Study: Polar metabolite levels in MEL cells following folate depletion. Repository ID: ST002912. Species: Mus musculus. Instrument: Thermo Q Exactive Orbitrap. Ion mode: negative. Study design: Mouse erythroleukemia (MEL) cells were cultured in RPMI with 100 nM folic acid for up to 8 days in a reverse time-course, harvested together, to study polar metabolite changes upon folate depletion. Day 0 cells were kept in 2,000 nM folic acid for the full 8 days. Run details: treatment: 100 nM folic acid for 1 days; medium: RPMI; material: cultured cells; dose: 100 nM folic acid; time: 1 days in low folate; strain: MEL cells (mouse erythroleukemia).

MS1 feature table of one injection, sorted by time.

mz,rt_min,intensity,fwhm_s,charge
373.023,9.12,3.8e4,9,-
378.074,9.16,3.6e5,18,-
166.055,9.16,3.2e5,20,-
408.060,9.16,2.7e5,14,-
337.042,9.16,2.6e5,14,-
374.115,9.16,2.1e5,14,-
380.049,9.16,1.9e5,14,-
281.249,9.16,1.7e5,18,-
157.124,9.16,1.6e5,18,-
390.038,9.16,1.5e5,14,-
346.562,9.16,1.5e5,16,-
227.202,9.16,1.4e5,16,-
116.072,9.16,1.3e5,14,-
125.900,9.16,1.2e5,9,-
313.005,9.16,1.2e5,11,-
149.034,9.16,9.7e4,14,-
156.968,9.16,9.5e4,14,-
265.149,9.16,9.3e4,14,-
112.041,9.16,7.9e4,11,-
339.201,9.16,7.8e4,14,-
143.108,9.16,7.7e4,16,-
94.993,9.16,7.2e4,14,-
143.072,9.16,6.9e4,11,-
335.044,9.16,6.8e4,11,-
137.941,9.16,6.4e4,9,-
371.085,9.16,5.5e4,9,-
91.029,9.16,4.5e4,9,-
161.046,9.19,5.3e5,18,-
397.081,9.19,4.1e5,18,-
143.035,9.19,4.1e5,18,-
321.047,9.19,3.5e5,18,-
409.045,9.19,3.1e5,14,-
318.078,9.19,2.4e5,18,-
141.017,9.19,1.6e5,11,-
396.085,9.19,1.2e5,18,-
149.046,9.19,1.2e5,14,-
538.084,9.19,1.1e5,11,-
219.176,9.19,1.0e5,16,-
171.067,9.19,9.4e4,11,-
173.046,9.19,8.5e4,9,-
116.973,9.19,8.1e4,9,-
390.983,9.19,8.0e4,9,-
166.023,9.19,7.0e4,9,-
172.971,9.19,6.7e4,9,-
372.972,9.19,6.5e4,9,-
576.033,9.23,4.5e5,11,-
347.027,9.23,3.9e5,23,-
95.980,9.23,3.5e5,20,-
172.958,9.23,2.7e5,14,-
116.960,9.23,1.7e5,16,-
256.237,9.23,1.5e5,16,-
578.030,9.23,1.2e5,9,-
152.981,9.23,1.0e5,11,-
419.069,9.23,9.7e4,9,-
408.048,9.23,9.4e4,11,-
153.017,9.23,6.9e4,9,-
115.077,9.23,6.0e4,14,-
504.067,9.23,3.0e4,7,-
73.570,9.27,3.3e5,9,-
73.569,9.27,2.4e5,9,-
121.030,9.27,2.3e5,23,-
130.088,9.27,2.3e5,20,-
121.041,9.27,2.1e5,11,-
144.976,9.27,1.5e5,14,-
296.026,9.27,1.3e5,9,-
156.031,9.27,9.0e4,18,-
307.035,9.31,4.2e5,9,-
392.053,9.31,2.4e5,7,-
146.059,9.31,2.0e5,7,-
519.097,9.40,4.4e4,14,-
515.233,9.52,4.2e4,29,-
501.218,9.55,5.4e4,27,-
506.086,9.63,2.6e4,20,-
506.055,9.67,3.4e4,11,1
507.097,9.70,4.0e4,16,-
505.096,9.72,4.8e5,7,-
242.080,9.84,3.7e5,11,-
328.060,9.84,3.1e5,9,-
119.035,9.87,4.1e5,57,-
167.036,9.87,3.8e5,9,-
95.962,9.87,3.1e5,7,-
507.079,9.89,3.1e4,14,-
202.004,9.91,5.1e5,11,-
146.092,9.91,4.0e5,11,-
550.119,9.91,2.3e5,11,-
517.143,9.91,1.0e5,7,-
161.010,9.95,3.5e5,76,-
116.036,9.95,2.9e5,69,-
200.025,9.95,2.5e5,18,-
345.065,9.95,2.5e5,11,-
174.930,9.95,1.7e5,16,-
130.015,9.95,1.7e5,46,-
343.092,9.99,2.9e5,7,-
510.159,10.01,2.4e4,14,-
175.043,10.02,3.3e5,9,-
334.127,10.02,2.9e5,11,-
130.051,10.02,2.2e5,39,-
219.176,10.02,2.0e5,67,-
175.003,10.02,1.8e5,9,-
732.142,10.02,1.5e5,9,-
330.045,10.06,4.2e5,11,-
88.041,10.06,4.2e5,16,-
76.970,10.06,4.0e5,39,-
110.025,10.06,4.0e5,271,-
349.042,10.06,3.7e5,30,-
272.055,10.06,3.2e5,11,-
365.037,10.06,2.9e5,23,-
308.063,10.06,2.7e5,14,-
121.030,10.06,2.3e5,169,-
114.020,10.06,2.3e5,11,-
491.129,10.06,1.8e5,9,-
228.997,10.06,1.6e5,21,-
87.007,10.06,1.1e5,16,-
136.041,10.06,1.0e5,385,-
171.007,10.10,5.6e5,11,-
175.104,10.10,5.2e5,9,-
123.902,10.10,5.0e5,75,-
154.012,10.10,4.7e5,11,-
290.035,10.10,4.1e5,14,-
211.002,10.10,3.5e5,23,-
347.039,10.10,2.6e5,11,-
278.003,10.10,2.4e5,30,-
305.052,10.10,1.9e5,44,-
437.021,10.10,1.9e5,18,-
72.993,10.10,1.8e5,27,-
390.050,10.10,9.8e4,14,-
392.065,10.10,9.6e4,14,-
230.983,10.10,8.7e4,18,-
515.234,10.10,5.2e4,7,-
392.053,10.14,3.6e5,34,-
166.055,10.14,3.4e5,311,-
300.050,10.14,3.3e5,23,-
466.003,10.14,3.0e5,11,-
116.983,10.14,2.1e5,50,-
281.249,10.14,1.9e5,55,-
175.046,10.14,1.8e5,14,-
103.999,10.14,1.7e5,64,-
215.005,10.14,1.7e5,16,-
189.004,10.14,1.6e5,16,-
405.045,10.14,1.3e5,11,-
226.997,10.14,1.3e5,37,-
102.020,10.14,1.1e5,32,-
501.218,10.14,7.1e4,23,-
487.102,10.18,3.4e5,14,-
447.992,10.18,2.3e5,11,-
135.971,10.18,1.9e5,67,-
387.069,10.18,1.8e5,32,-
535.071,10.18,1.7e5,9,-
125.900,10.18,1.6e5,9,-
265.021,10.18,1.3e5,21,-
290.968,10.18,1.1e5,14,-
168.024,10.18,8.8e4,11,-
90.971,10.21,4.0e5,21,-
95.980,10.21,3.9e5,89,-
125.047,10.21,2.3e5,14,-
394.053,10.21,1.8e5,37,-
489.077,10.21,1.8e5,11,-
145.051,10.21,1.4e5,32,-
157.087,10.21,1.0e5,25,-
448.006,10.21,9.0e4,11,-
529.083,10.21,8.5e4,9,-
256.023,10.25,3.1e5,14,-
96.978,10.25,3.0e5,55,-
116.960,10.25,2.4e5,377,-
253.033,10.25,1.2e5,9,-
247.049,10.25,1.1e5,14,-
122.025,10.25,1.1e5,21,-
112.041,10.25,7.6e4,39,-
156.067,10.25,7.5e4,30,-
159.067,10.25,7.0e4,21,-
164.036,10.25,5.5e4,14,-
218.031,10.29,4.9e5,57,-
325.185,10.29,2.2e5,344,-
234.026,10.29,2.2e5,11,-
174.965,10.29,2.0e5,7,-
164.057,10.29,1.9e5,18,-
243.099,10.29,1.8e5,18,-
323.030,10.29,1.6e5,23,-
111.020,10.29,1.4e5,23,-
331.049,10.29,1.2e5,14,-
804.094,10.29,1.2e5,11,-
410.059,10.29,1.1e5,9,-
377.044,10.29,9.0e4,18,-
201.017,10.29,8.9e4,9,-
173.958,10.29,8.4e4,11,-
143.072,10.29,8.1e4,30,-
265.148,10.29,8.0e4,28,-
86.001,10.29,7.6e4,11,-
470.083,10.29,7.2e4,9,-
118.999,10.29,6.0e4,16,-
171.103,10.29,5.1e4,9,-
72.970,10.29,4.3e4,14,-
505.072,10.29,3.4e4,7,-
513.240,10.29,3.2e4,5,-
507.055,10.31,3.6e4,11,-
120.030,10.33,1.6e5,11,-
322.045,10.33,1.4e5,14,-
241.218,10.33,1.3e5,30,-
158.083,10.33,1.0e5,46,-
137.036,10.33,7.9e4,9,-
124.041,10.33,7.5e4,18,-
177.041,10.33,7.3e4,21,-
324.946,10.33,3.7e4,9,-
628.061,10.37,3.4e5,18,-
377.014,10.37,2.5e5,9,-
246.969,10.37,2.4e5,11,-
382.552,10.37,1.8e5,14,-
283.265,10.37,1.5e5,134,-
132.868,10.37,1.4e5,41,-
125.900,10.37,1.3e5,14,-
367.007,10.37,1.2e5,14,-
203.068,10.37,1.1e5,30,-
190.973,10.37,1.1e5,14,-
253.218,10.37,9.6e4,132,-
254.698,10.37,9.5e4,16,-
232.925,10.37,7.9e4,11,-
113.000,10.37,7.7e4,32,-
356.977,10.37,7.5e4,9,-
208.986,10.37,7.4e4,25,-
407.045,10.37,6.8e4,11,-
166.015,10.37,5.0e4,41,-
381.033,10.37,4.7e4,18,-
410.565,10.41,1.3e5,11,-
432.560,10.41,1.3e5,16,-
171.042,10.41,9.2e4,18,-
112.012,10.41,8.6e4,16,-
280.021,10.41,8.4e4,9,-
866.131,10.41,8.4e4,14,-
143.035,10.41,6.5e4,23,-
129.092,10.41,5.9e4,21,-
219.035,10.41,5.7e4,14,-
476.076,10.41,5.1e4,9,-
471.027,10.44,1.3e5,34,-
171.007,10.44,1.1e5,14,-
260.089,10.44,1.0e5,28,-
137.025,10.44,7.4e4,32,-
168.013,10.44,6.7e4,25,-
269.249,10.44,5.9e4,35,-
127.999,10.48,2.5e5,55,-
255.478,10.48,1.3e5,14,-
367.077,10.48,1.2e5,25,-
131.024,10.48,1.1e5,21,-
134.865,10.48,9.3e4,25,-
363.099,10.48,8.9e4,14,-
156.944,10.48,8.6e4,39,-
293.998,10.48,7.8e4,14,-
168.955,10.48,6.7e4,14,-
172.971,10.48,6.0e4,23,-
339.058,10.48,5.2e4,11,-
327.034,10.48,5.1e4,11,-
174.013,10.48,5.0e4,14,-
512.966,10.48,4.4e4,16,-
118.051,10.48,4.1e4,9,-
87.045,10.48,3.9e4,9,-
294.994,10.52,2.6e5,23,-
83.014,10.52,2.6e5,62,-
229.083,10.52,2.4e5,16,-
142.999,10.52,2.3e5,25,-
367.029,10.52,1.0e5,16,-
228.028,10.52,1.0e5,21,-
174.963,10.52,9.4e4,11,-
380.048,10.52,9.4e4,21,-
129.025,10.52,8.8e4,14,-
389.035,10.52,7.6e4,21,-
231.028,10.52,7.3e4,11,-
144.031,10.52,6.5e4,18,-
491.095,10.52,6.1e4,11,-
366.069,10.52,5.1e4,25,-
192.973,10.52,4.8e4,14,-
513.962,10.52,2.5e4,11,-
152.981,10.56,5.1e5,21,-
247.031,10.56,4.9e5,14,-
390.038,10.56,4.4e5,46,-
321.047,10.56,3.1e5,16,-
144.976,10.56,2.1e5,359,-
489.995,10.56,1.8e5,16,-
213.002,10.56,1.7e5,18,-
125.900,10.56,1.4e5,14,-
511.964,10.56,1.3e5,15,-
405.030,10.56,1.1e5,14,-
173.017,10.56,1.0e5,14,-
217.017,10.56,9.7e4,16,-
295.071,10.56,8.9e4,18,-
343.030,10.56,8.9e4,11,-
293.014,10.56,8.3e4,14,-
233.079,10.56,7.8e4,23,-
425.004,10.56,7.3e4,14,-
411.049,10.56,6.4e4,18,-
249.027,10.56,6.0e4,9,-
369.023,10.56,5.5e4,9,-
94.984,10.56,5.1e4,14,-
190.933,10.56,5.0e4,16,-
191.040,10.56,4.2e4,9,-
120.013,10.56,3.3e4,14,-
502.982,10.56,2.4e4,7,-
419.069,10.60,3.2e5,21,-
337.042,10.60,1.9e5,16,-
130.999,10.60,1.8e5,34,-
440.073,10.60,1.6e5,28,-
423.040,10.60,1.5e5,14,-
421.040,10.60,1.2e5,18,-
203.045,10.60,9.5e4,16,-
372.972,10.60,9.4e4,23,-
100.041,10.60,9.2e4,430,-
208.047,10.60,9.2e4,23,-
80.965,10.60,8.9e4,34,-
246.978,10.60,8.8e4,16,-
370.061,10.60,6.6e4,21,-
241.013,10.60,6.2e4,9,-
138.981,10.60,5.0e4,14,-
187.098,10.60,4.7e4,9,-
135.045,10.60,4.5e4,32,-
146.983,10.60,3.1e4,12,-
138.988,10.60,3.0e4,9,-
407.099,10.64,4.1e5,18,-
163.025,10.64,3.3e5,23,-
390.983,10.64,1.5e5,16,-
200.021,10.64,1.2e5,35,-
140.012,10.64,1.1e5,16,-
211.035,10.64,1.0e5,25,-
88.012,10.64,8.5e4,37,-
335.027,10.64,6.5e4,9,-
184.048,10.64,6.4e4,12,-
137.036,10.64,6.2e4,12,-
191.090,10.64,4.0e4,9,-
356.977,10.64,3.8e4,9,-
402.062,10.67,1.9e5,21,-
237.125,10.67,1.7e5,437,-
336.063,10.67,9.4e4,12,-
166.023,10.67,8.0e4,25,-
154.948,10.67,6.9e4,30,-
100.012,10.67,4.9e4,30,-
341.074,10.67,3.7e4,9,-
212.835,10.67,3.5e4,14,-
505.032,10.67,2.5e4,7,-
408.048,10.71,3.9e5,28,-
426.058,10.71,1.6e5,14,-
201.052,10.71,1.2e5,12,-
169.099,10.71,6.7e4,32,-
322.046,10.71,6.4e4,12,-
159.067,10.71,4.8e4,14,-
406.045,10.71,4.8e4,9,-
190.950,10.71,4.3e4,9,-
118.023,10.71,3.7e4,12,-
384.083,10.75,4.3e5,14,-
76.970,10.75,3.5e5,273,-
451.051,10.75,2.6e5,9,-
406.033,10.75,1.7e5,14,-
175.019,10.75,1.4e5,12,-
424.043,10.75,1.1e5,21,-
482.083,10.75,1.1e5,12,-
194.997,10.75,1.0e5,9,-
330.954,10.75,1.0e5,9,-
326.990,10.75,1.0e5,9,-
294.985,10.75,9.3e4,12,-
469.061,10.75,9.1e4,12,-
339.201,10.75,8.1e4,285,-
114.020,10.75,7.9e4,21,-
310.979,10.75,7.6e4,12,-
593.191,10.75,6.9e4,9,-
212.003,10.75,5.2e4,12,-
336.888,10.75,5.2e4,16,-
125.036,10.75,4.9e4,16,-
173.082,10.75,4.5e4,14,-
157.051,10.75,4.0e4,18,-
265.020,10.75,3.4e4,9,-
519.054,10.77,1.2e5,9,-
425.039,10.79,5.1e5,16,1
174.947,10.79,4.4e5,21,-
273.002,10.79,3.8e5,14,-
307.008,10.79,3.6e5,14,-
480.983,10.79,3.2e5,18,-
118.952,10.79,2.9e5,21,-
435.056,10.79,2.2e5,14,-
502.953,10.79,2.0e5,10,1
219.063,10.79,1.5e5,16,-
378.983,10.79,1.5e5,16,-
190.973,10.79,1.3e5,18,-
96.966,10.79,1.2e5,9,-
125.900,10.79,1.2e5,12,-
280.036,10.79,9.9e4,12,-
246.074,10.79,7.2e4,12,-
217.017,10.79,5.6e4,9,-
96.960,10.79,5.4e4,12,-
266.089,10.79,5.0e4,9,-
143.035,10.79,4.4e4,14,-
167.002,10.79,3.1e4,9,-
216.929,10.83,3.5e5,14,-
314.906,10.83,2.5e5,12,-
292.924,10.83,2.0e5,12,-
423.024,10.83,2.0e5,16,-
412.884,10.83,1.9e5,9,-
250.973,10.83,1.7e5,14,-
136.950,10.83,1.1e5,12,-
334.881,10.83,1.0e5,12,-
132.962,10.83,9.9e4,9,-
180.952,10.83,9.4e4,14,-
476.960,10.83,9.3e4,9,-
105.936,10.83,9.2e4,18,-
232.925,10.83,8.4e4,23,-
